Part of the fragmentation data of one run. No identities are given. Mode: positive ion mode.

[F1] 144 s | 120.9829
Ion m/z, Abundance
84.960, 100
97.007, 7
97.032, 10
102.013, 9
102.972, 68
103.025, 8
105.007, 14
111.039, 7

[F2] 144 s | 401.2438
Ion m/z, Abundance
115.054, 24
133.090, 21
145.087, 21
189.113, 49
201.126, 25
209.148, 21
253.046, 23
267.850, 22
302.171, 34
310.145, 35
335.827, 22
381.842, 24
389.848, 30
401.242, 100

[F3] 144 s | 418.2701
Ion m/z, Abundance
133.085, 62
195.126, 18
222.886, 19
295.827, 19
302.870, 24
329.881, 22
350.883, 17
359.898, 33
377.894, 18
401.240, 100
402.081, 17
402.240, 18
405.854, 19
407.095, 18

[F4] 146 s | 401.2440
Ion m/z, Abundance
145.091, 20
187.910, 16
213.920, 22
232.933, 15
328.325, 19
332.866, 25
335.882, 19
342.229, 17
355.219, 16
371.917, 18
373.397, 16
378.381, 19
397.365, 32
401.239, 100

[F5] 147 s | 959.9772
Ion m/z, Abundance
374.829, 25
507.501, 30
618.539, 30
629.198, 31
651.144, 26
697.012, 25
729.836, 32
741.624, 25
747.679, 30
790.093, 26
796.337, 35
815.987, 25
958.462, 24
959.967, 100

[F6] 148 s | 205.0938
Ion m/z, Abundance
117.041, 1
139.052, 3
161.064, 9
174.074, 1
183.078, 18
185.074, 1
189.045, 3
205.092, 100

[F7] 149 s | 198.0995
Ion m/z, Abundance
89.060, 22
123.043, 27
133.073, 27
156.977, 16
174.987, 24
175.090, 29
179.965, 24
179.986, 13
187.128, 27
188.011, 24
191.085, 19
192.084, 22
193.069, 100
194.989, 52

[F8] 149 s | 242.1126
Ion m/z, Abundance
87.101, 12
175.028, 13
176.072, 19
179.019, 13
185.017, 15
193.054, 16
198.079, 20
203.915, 16
211.095, 20
215.927, 18
219.057, 23
220.098, 100
221.916, 17
227.051, 14

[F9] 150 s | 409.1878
Ion m/z, Abundance
223.934, 8
275.116, 7
296.847, 12
309.869, 7
332.859, 6
349.185, 10
360.881, 9
367.874, 7
368.888, 10
377.921, 8
388.901, 9
388.973, 8
407.196, 20
409.183, 100

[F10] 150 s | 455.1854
Ion m/z, Abundance
120.080, 8
251.079, 14
254.022, 7
321.123, 10
321.910, 7
359.413, 8
390.354, 8
399.355, 7
409.177, 100
409.341, 7
410.175, 11
420.948, 8
442.991, 7
453.228, 13

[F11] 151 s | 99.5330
Ion m/z, Abundance
79.018, 85
88.023, 100
97.028, 6

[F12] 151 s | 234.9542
Ion m/z, Abundance
173.934, 10
177.009, 11
180.917, 9
185.900, 10
191.060, 18
191.087, 16
193.950, 11
195.094, 10
207.054, 30
208.052, 11
216.053, 9
216.938, 17
217.009, 8
234.956, 100

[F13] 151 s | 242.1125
Ion m/z, Abundance
145.015, 13
145.051, 11
152.060, 26
159.050, 14
160.020, 11
167.066, 23
167.093, 15
173.928, 14
176.073, 17
189.079, 34
219.051, 15
220.097, 26
230.928, 19
242.110, 100

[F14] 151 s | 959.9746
Ion m/z, Abundance
201.081, 12
219.016, 8
323.053, 7
377.466, 9
529.332, 10
550.242, 7
602.091, 10
656.995, 11
686.735, 9
767.346, 9
865.557, 10
899.186, 11
906.227, 8
959.968, 100

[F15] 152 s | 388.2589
Ion m/z, Abundance
85.051, 30
272.913, 30
310.880, 69
315.852, 32
317.342, 30
317.942, 40
331.664, 32
334.862, 41
352.883, 51
366.872, 46
368.884, 58
369.882, 31
370.887, 100
371.119, 34

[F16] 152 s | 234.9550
Ion m/z, Abundance
100.992, 13
119.000, 13
146.014, 12
171.035, 12
180.917, 9
191.061, 13
198.931, 39
200.944, 17
209.063, 10
212.934, 12
216.056, 5
216.940, 13
234.953, 100

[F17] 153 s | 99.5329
Ion m/z, Abundance
79.019, 45
88.025, 100
91.024, 25
97.030, 56

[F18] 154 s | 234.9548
Ion m/z, Abundance
86.097, 10
119.004, 13
122.059, 7
145.954, 10
154.042, 9
174.993, 13
187.034, 14
193.035, 8
193.943, 16
195.908, 7
199.929, 13
207.056, 22
216.947, 30
234.954, 100

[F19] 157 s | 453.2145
Ion m/z, Abundance
358.824, 7
365.191, 6
366.145, 9
366.877, 7
388.891, 8
403.992, 7
405.103, 6
408.104, 7
408.937, 7
433.863, 6
434.104, 6
439.867, 6
451.217, 72
453.213, 100

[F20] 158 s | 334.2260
Ion m/z, Abundance
160.132, 10
174.138, 2
201.131, 2
215.129, 72
216.131, 10
305.095, 3
308.907, 2
316.190, 2
334.223, 100

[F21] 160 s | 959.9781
Ion m/z, Abundance
334.652, 60
343.154, 57
355.845, 51
374.897, 41
527.288, 26
603.513, 50
746.652, 52
780.713, 45
796.483, 40
837.134, 100
845.075, 60
868.562, 47
881.597, 40
912.082, 47

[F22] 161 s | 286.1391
Ion m/z, Abundance
153.093, 3
161.064, 5
168.135, 4
176.069, 6
189.045, 3
210.071, 3
211.088, 5
212.922, 5
218.056, 6
234.069, 4
237.057, 5
264.126, 16
267.156, 5
286.136, 100

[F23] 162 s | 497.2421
Ion m/z, Abundance
233.934, 14
242.932, 20
249.120, 14
271.107, 14
333.864, 15
338.885, 15
386.766, 18
392.355, 18
402.934, 14
437.231, 21
454.194, 14
480.287, 15
495.239, 100
495.697, 16

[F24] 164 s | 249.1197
Ion m/z, Abundance
159.038, 46
159.079, 72
171.078, 36
188.080, 39
189.047, 40
200.942, 45
205.090, 51
214.916, 100
215.065, 46
227.104, 59
230.932, 53
232.101, 36
232.927, 35
239.933, 83

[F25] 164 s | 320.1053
Ion m/z, Abundance
134.995, 22
167.068, 18
175.823, 14
177.006, 19
241.946, 17
249.111, 29
252.870, 15
263.075, 14
271.049, 28
282.917, 16
297.127, 27
300.917, 27
311.106, 17
320.104, 100

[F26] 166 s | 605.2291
Ion m/z, Abundance
115.090, 27
147.003, 21
223.930, 25
321.660, 24
379.355, 28
423.311, 35
428.861, 57
522.460, 22
530.785, 20
535.517, 24
577.791, 19
602.319, 57
603.008, 22
605.233, 100

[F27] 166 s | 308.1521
Ion m/z, Abundance
133.090, 4
152.061, 4
154.060, 5
162.985, 4
189.044, 5
211.062, 5
222.015, 4
233.071, 6
233.109, 4
255.122, 4
286.141, 10
291.899, 4
306.183, 4
308.148, 100

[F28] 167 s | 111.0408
Ion m/z, Abundance
74.976, 46
77.991, 32
88.024, 100
91.029, 27
97.031, 76
100.029, 54
101.986, 6

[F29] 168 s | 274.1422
Ion m/z, Abundance
133.090, 34
171.128, 14
193.063, 16
203.913, 18
216.092, 17
219.080, 13
220.061, 14
227.022, 12
229.099, 20
233.855, 12
250.085, 15
252.972, 19
263.103, 19
274.140, 100

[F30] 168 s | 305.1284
Ion m/z, Abundance
108.079, 8
157.095, 7
183.897, 7
184.064, 7
204.908, 7
216.889, 8
233.068, 16
251.085, 12
258.068, 7
277.101, 18
282.123, 100
284.120, 8
284.997, 6
293.968, 9

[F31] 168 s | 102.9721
Ion m/z, Abundance
84.962, 100
86.941, 6
97.029, 9
102.970, 21

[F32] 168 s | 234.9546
Ion m/z, Abundance
129.058, 12
172.970, 10
181.037, 13
198.931, 22
199.062, 9
207.036, 19
209.963, 13
211.962, 13
216.941, 18
217.106, 13
219.053, 19
219.250, 15
226.066, 13
234.957, 100

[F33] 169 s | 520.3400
Ion m/z, Abundance
87.043, 9
133.085, 32
133.112, 9
177.114, 13
237.128, 8
360.847, 11
404.498, 10
498.494, 16
498.994, 9
503.305, 94
503.400, 9
504.311, 9
507.503, 46
520.334, 100

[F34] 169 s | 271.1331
Ion m/z, Abundance
161.062, 10
169.017, 11
205.099, 13
221.977, 12
231.069, 11
234.951, 100
235.949, 16
236.945, 10
242.912, 11
252.961, 41
253.969, 11
254.956, 16
264.945, 10
271.133, 84

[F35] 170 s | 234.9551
Ion m/z, Abundance
145.014, 10
148.052, 7
155.923, 15
184.942, 11
184.967, 10
198.932, 15
202.107, 8
208.922, 8
209.070, 7
215.015, 10
216.940, 26
220.922, 7
231.947, 11
234.952, 100

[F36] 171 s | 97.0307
Ion m/z, Abundance
79.018, 100

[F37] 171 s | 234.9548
Ion m/z, Abundance
116.934, 7
133.020, 6
138.005, 5
185.947, 10
191.058, 12
193.948, 11
198.935, 9
209.036, 4
211.958, 8
216.921, 7
217.932, 5
223.113, 8
225.066, 4
234.954, 100

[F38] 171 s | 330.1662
Ion m/z, Abundance
169.042, 6
196.082, 6
207.055, 12
218.113, 6
222.886, 6
258.900, 7
277.094, 7
278.922, 7
294.920, 10
295.195, 6
307.108, 6
308.148, 14
312.927, 13
330.161, 100

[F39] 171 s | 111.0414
Ion m/z, Abundance
79.020, 44
88.024, 100
90.011, 9
91.026, 9
91.091, 4
97.029, 5
97.986, 4
99.016, 16
100.031, 10

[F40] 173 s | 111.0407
Ion m/z, Abundance
74.979, 73
81.029, 77
88.026, 61
92.941, 75
99.017, 100

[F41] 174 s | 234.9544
Ion m/z, Abundance
131.084, 4
163.046, 10
165.047, 7
176.047, 13
192.143, 16
198.918, 8
202.950, 13
207.064, 6
212.055, 9
216.942, 12
217.944, 7
219.052, 14
225.071, 7
234.951, 100

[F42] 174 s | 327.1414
Ion m/z, Abundance
157.923, 22
163.029, 21
182.120, 22
183.084, 29
193.922, 26
221.152, 20
266.892, 21
272.893, 20
277.091, 24
287.050, 26
304.134, 100
304.156, 56
307.065, 25
313.906, 25

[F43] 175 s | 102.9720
Ion m/z, Abundance
84.960, 100

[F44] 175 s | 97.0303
Ion m/z, Abundance
79.000, 100

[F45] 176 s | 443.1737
Ion m/z, Abundance
166.159, 26
234.060, 19
235.913, 24
244.921, 30
261.922, 21
271.219, 19
314.844, 23
336.895, 27
362.182, 24
368.171, 30
399.857, 26
406.867, 20
424.844, 22
443.171, 100

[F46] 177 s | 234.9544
Ion m/z, Abundance
198.947, 7
207.052, 30
209.072, 16
216.053, 8
216.941, 8
217.045, 9
217.097, 3
218.944, 20
219.051, 36
225.069, 7
231.021, 10
234.953, 100

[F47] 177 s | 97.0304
Ion m/z, Abundance
79.010, 58
97.030, 100

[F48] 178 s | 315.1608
Ion m/z, Abundance
89.059, 5
161.064, 4
177.110, 4
207.063, 3
218.106, 3
227.105, 5
233.068, 7
251.078, 3
268.893, 3
277.095, 6
293.147, 10
312.929, 5
313.089, 3
315.157, 100

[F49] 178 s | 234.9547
Ion m/z, Abundance
115.008, 16
161.981, 17
175.938, 12
184.936, 17
191.069, 11
193.948, 15
198.931, 11
202.953, 21
216.950, 15
217.956, 11
218.945, 11
219.052, 30
225.089, 16
234.952, 100

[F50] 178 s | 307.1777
Ion m/z, Abundance
89.062, 19
131.073, 27
193.060, 17
195.024, 19
215.983, 18
221.920, 19
232.117, 20
232.135, 24
238.162, 21
254.909, 19
269.921, 30
279.109, 16
297.889, 23
305.157, 100

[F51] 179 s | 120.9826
Ion m/z, Abundance
84.961, 100
102.972, 33
120.981, 36

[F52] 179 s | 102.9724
Ion m/z, Abundance
79.018, 43
88.026, 100
91.029, 7
97.029, 42
100.033, 37
102.970, 31

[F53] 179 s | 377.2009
Ion m/z, Abundance
200.098, 6
243.933, 7
262.846, 7
296.870, 6
309.019, 9
313.035, 7
339.904, 8
358.861, 6
359.669, 7
360.365, 9
365.064, 7
374.694, 12
375.191, 11
377.197, 100

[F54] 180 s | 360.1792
Ion m/z, Abundance
89.059, 3
171.003, 3
215.039, 3
235.906, 5
264.247, 3
269.043, 3
270.875, 3
282.911, 3
291.895, 5
303.086, 3
343.099, 4
357.669, 5
358.167, 7
360.176, 100

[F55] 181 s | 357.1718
Ion m/z, Abundance
115.066, 7
207.983, 6
226.097, 14
233.068, 6
272.878, 7
272.921, 9
277.102, 12
280.929, 8
308.912, 9
335.146, 6
335.656, 9
338.882, 7
338.905, 8
357.169, 100

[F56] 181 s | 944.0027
Ion m/z, Abundance
301.094, 6
326.164, 4
369.890, 7
490.243, 4
579.715, 6
658.868, 3
664.734, 5
680.555, 6
681.102, 4
752.181, 4
794.397, 3
803.189, 6
856.319, 5
943.989, 100

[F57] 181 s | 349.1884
Ion m/z, Abundance
133.087, 100
164.990, 50
220.127, 51
224.893, 56
245.068, 46
261.136, 74
272.067, 48
281.094, 46
305.160, 44
310.904, 54
319.104, 52
320.109, 65
347.162, 46
347.661, 44

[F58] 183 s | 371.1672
Ion m/z, Abundance
151.072, 10
196.076, 10
225.060, 11
252.079, 12
263.929, 10
277.096, 15
295.111, 10
329.370, 9
330.904, 11
340.174, 11
348.159, 100
348.668, 23
354.881, 16
362.720, 17

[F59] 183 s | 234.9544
Ion m/z, Abundance
163.023, 8
180.969, 9
194.066, 8
198.927, 15
207.054, 10
208.065, 7
211.067, 11
216.941, 8
218.942, 11
219.049, 5
225.063, 7
230.935, 5
234.954, 100

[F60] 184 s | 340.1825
Ion m/z, Abundance
216.903, 55
225.070, 71
226.087, 57
258.903, 57
271.929, 68
274.894, 48
274.928, 51
310.910, 51
312.183, 54
319.100, 100
320.902, 96
330.904, 50
338.177, 50
338.677, 49

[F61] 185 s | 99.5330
Ion m/z, Abundance
79.017, 25
82.020, 24
87.005, 9
88.025, 100
91.031, 21
97.029, 58
98.029, 22

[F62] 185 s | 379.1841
Ion m/z, Abundance
187.075, 20
203.045, 27
248.134, 30
257.853, 21
277.860, 21
302.031, 20
302.892, 34
310.091, 56
319.103, 40
328.102, 51
330.097, 36
355.172, 24
372.212, 20
379.182, 100

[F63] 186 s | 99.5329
Ion m/z, Abundance
79.017, 20
88.025, 100
97.009, 24
97.031, 68

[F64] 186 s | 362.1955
Ion m/z, Abundance
89.061, 4
161.017, 3
216.060, 4
235.908, 4
250.870, 4
268.813, 5
285.141, 4
288.994, 4
339.169, 4
352.203, 4
359.700, 3
360.185, 16
360.676, 4
362.191, 100

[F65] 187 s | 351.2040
Ion m/z, Abundance
89.060, 100
133.086, 63
166.087, 36
265.160, 28
271.912, 24
283.055, 27
283.173, 47
284.184, 24
313.879, 27
319.120, 26
328.113, 31
328.945, 26
331.175, 25
349.184, 66

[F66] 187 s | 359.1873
Ion m/z, Abundance
89.059, 14
233.073, 12
240.107, 12
245.074, 16
262.914, 9
269.916, 9
280.927, 8
293.074, 8
310.086, 13
315.660, 9
319.092, 9
325.888, 11
337.163, 9
359.182, 100

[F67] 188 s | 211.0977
Ion m/z, Abundance
113.035, 61
152.951, 68
155.920, 100
170.964, 99
173.045, 97
187.963, 41
193.967, 55
194.893, 56
205.874, 40

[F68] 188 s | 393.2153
Ion m/z, Abundance
89.062, 77
99.043, 79
111.050, 100
133.085, 84
154.098, 52
157.083, 53
160.988, 51
195.123, 62
279.120, 64
303.150, 74
332.808, 55
354.890, 55
361.850, 77
393.212, 61

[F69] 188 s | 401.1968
Ion m/z, Abundance
133.086, 10
175.100, 7
216.077, 8
253.918, 7
276.858, 8
305.159, 6
349.177, 8
350.978, 7
359.872, 10
379.180, 7
379.689, 15
390.353, 8
393.216, 15
401.193, 100

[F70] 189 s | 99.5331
Ion m/z, Abundance
79.026, 26
88.025, 100
90.995, 14
97.032, 74
97.130, 4
97.972, 3

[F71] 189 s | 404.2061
Ion m/z, Abundance
111.047, 10
151.050, 10
230.986, 10
237.067, 11
257.025, 10
292.904, 9
302.896, 13
313.807, 9
331.848, 11
338.913, 11
350.863, 10
354.870, 11
368.883, 21
404.208, 100

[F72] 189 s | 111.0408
Ion m/z, Abundance
81.525, 54
87.009, 36
90.525, 100
91.526, 35
96.021, 39
97.532, 48
99.532, 81
99.605, 4
102.635, 4

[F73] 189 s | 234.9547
Ion m/z, Abundance
153.091, 11
164.925, 18
170.941, 11
183.980, 10
184.938, 14
189.048, 14
195.116, 13
198.922, 14
198.957, 12
204.095, 13
210.027, 12
216.941, 12
225.068, 18
234.951, 100

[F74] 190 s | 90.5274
Ion m/z, Abundance
79.020, 45
79.524, 27
81.015, 29
88.025, 100

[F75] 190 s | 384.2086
Ion m/z, Abundance
234.940, 5
236.880, 4
254.146, 9
271.068, 4
291.845, 5
318.909, 5
341.146, 6
367.151, 6
368.017, 5
373.226, 5
377.109, 7
382.202, 7
382.699, 5
384.204, 100

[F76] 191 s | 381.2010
Ion m/z, Abundance
182.048, 16
188.108, 17
197.102, 16
231.020, 19
255.113, 17
267.201, 16
293.151, 22
340.901, 24
359.879, 21
365.153, 17
369.888, 17
373.215, 17
379.196, 17
381.195, 100

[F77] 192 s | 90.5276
Ion m/z, Abundance
79.018, 24
88.024, 100

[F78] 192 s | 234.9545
Ion m/z, Abundance
110.975, 14
146.042, 16
158.922, 17
161.057, 13
180.915, 9
189.050, 17
191.058, 8
198.931, 16
199.925, 16
207.051, 10
211.980, 14
216.938, 20
219.050, 26
234.954, 100

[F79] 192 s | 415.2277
Ion m/z, Abundance
89.060, 41
153.024, 39
193.095, 44
284.867, 51
294.297, 43
306.356, 42
314.855, 100
331.175, 46
383.913, 41
390.162, 37
390.891, 47
398.874, 39
404.902, 40
413.013, 40

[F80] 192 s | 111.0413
Ion m/z, Abundance
79.020, 36
88.021, 100
91.028, 28
94.106, 6
97.029, 53
102.035, 29

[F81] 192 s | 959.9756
Ion m/z, Abundance
271.053, 16
483.183, 16
538.816, 12
678.673, 10
772.331, 14
784.829, 11
808.161, 11
821.346, 14
877.372, 21
894.122, 9
895.647, 18
903.070, 8
941.221, 7
959.973, 100

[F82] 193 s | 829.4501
Ion m/z, Abundance
123.078, 6
215.050, 7
370.094, 8
504.182, 7
550.202, 6
591.800, 6
614.728, 6
682.762, 9
700.319, 7
710.713, 7
763.461, 9
812.330, 8
825.986, 8
829.441, 100

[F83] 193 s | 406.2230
Ion m/z, Abundance
99.047, 4
133.084, 6
181.048, 3
210.081, 3
223.932, 5
232.939, 4
241.937, 4
366.871, 3
381.701, 6
388.897, 6
391.192, 7
391.855, 3
403.718, 17
406.217, 100

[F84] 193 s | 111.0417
Ion m/z, Abundance
79.019, 18
87.006, 39
88.025, 100
97.030, 39
99.014, 35

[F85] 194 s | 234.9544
Ion m/z, Abundance
198.932, 48
200.931, 22
207.059, 22
209.068, 30
216.940, 100
217.939, 12
218.192, 28
219.057, 20

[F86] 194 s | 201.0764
Ion m/z, Abundance
131.970, 6
156.138, 9
166.979, 5
176.983, 3
182.986, 3
183.148, 15
184.968, 16
184.994, 4
185.015, 4
194.991, 3
196.990, 4
197.080, 1
201.074, 100

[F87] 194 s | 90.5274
Ion m/z, Abundance
79.019, 17
88.025, 100
90.528, 16

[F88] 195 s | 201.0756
Ion m/z, Abundance
156.140, 9
158.973, 5
166.932, 5
169.003, 5
172.148, 5
176.978, 5
183.153, 9
184.150, 3
184.968, 14
188.070, 5
191.939, 6
194.991, 4
201.074, 100

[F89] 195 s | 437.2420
Ion m/z, Abundance
89.058, 100
175.096, 55
207.138, 50
215.947, 59
352.055, 55
378.910, 54
384.067, 50
391.202, 82
393.198, 59
403.260, 53
412.135, 55
416.086, 63
427.496, 51
435.274, 56

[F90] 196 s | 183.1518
Ion m/z, Abundance
100.077, 5
113.963, 5
129.954, 6
131.976, 6
133.980, 7
141.956, 6
144.997, 7
154.958, 6
156.138, 100
157.148, 8
170.963, 5
177.985, 12
180.103, 6
183.149, 69

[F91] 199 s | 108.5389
Ion m/z, Abundance
80.501, 7
89.962, 33
90.527, 34
98.512, 100

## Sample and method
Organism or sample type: Homo sapiens
Mass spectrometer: maXis
Study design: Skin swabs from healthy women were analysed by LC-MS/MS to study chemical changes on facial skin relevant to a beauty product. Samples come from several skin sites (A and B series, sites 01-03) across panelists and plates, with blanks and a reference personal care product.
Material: facial skin swab
Clinical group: healthy
Method: C18 reverse phase, ESI positive, maXis
Extract: ethanol-water 1:1
Data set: Shiseido skin samples
Accession: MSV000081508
